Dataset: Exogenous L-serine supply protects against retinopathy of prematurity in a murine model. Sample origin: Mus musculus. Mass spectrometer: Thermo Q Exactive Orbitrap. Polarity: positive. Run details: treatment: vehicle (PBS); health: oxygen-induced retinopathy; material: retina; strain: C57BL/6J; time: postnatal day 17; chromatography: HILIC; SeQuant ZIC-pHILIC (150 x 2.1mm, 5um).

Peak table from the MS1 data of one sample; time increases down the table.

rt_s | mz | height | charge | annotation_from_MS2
585 | 248.1483 | 2.0e7 | 1 | CAR 4:0;O, C11H21NO5 [M+H]+
586 | 138.0545 | 5.0e7 | 1 | C7H8NO2+
586 | 149.0229 | 3.4e5 | 1 |
587 | 282.1186 | 3.3e6 | 1 |
587 | 141.9987 | 1.1e6 | - |
587 | 150.0770 | 6.0e5 | 1 |
587 | 123.9885 | 3.2e5 | - |
590 | 72.0813 | 1.4e7 | 1 |
590 | 124.0999 | 4.6e6 | - |
590 | 77.0917 | 3.6e6 | - |
590 | 138.0254 | 3.9e5 | 1 |
595 | 182.0806 | 2.3e7 | 1 | C9H12NO3+
595 | 136.0754 | 9.6e6 | 1 |
595 | 165.0541 | 6.8e6 | 1 |
595 | 123.0439 | 4.3e6 | 1 |
595 | 119.0491 | 2.7e6 | 1 |
595 | 91.0546 | 2.4e6 | 1 |
595 | 147.0436 | 2.1e6 | 1 |
595 | 118.0653 | 8.3e5 | 1 |
596 | 192.1077 | 5.5e6 | - |
596 | 145.0991 | 1.9e6 | - |
596 | 174.0843 | 1.3e6 | - |
596 | 95.0495 | 1.1e6 | 1 |
596 | 130.0674 | 7.5e5 | - |
596 | 127.0758 | 4.3e5 | - |
596 | 191.1043 | 3.5e5 | - |
596 | 98.0780 | 3.2e5 | - |
596 | 156.0738 | 3.0e5 | - |
603 | 245.1599 | 1.0e6 | 1 | C10H21N4O3+
604 | 144.9817 | 4.7e6 | 1 |
604 | 198.0424 | 1.4e6 | 1 |
604 | 173.0915 | 7.9e5 | 1 |
604 | 152.0371 | 5.5e5 | 1 |
604 | 233.9140 | 4.3e5 | - |
604 | 235.9121 | 3.7e5 | - |
604 | 220.0241 | 2.9e5 | 1 |
607 | 130.0860 | 2.7e7 | 1 |
607 | 84.0812 | 7.3e6 | 1 |
607 | 85.0846 | 4.1e5 | - |
611 | 92.0373 | 3.0e5 | - |
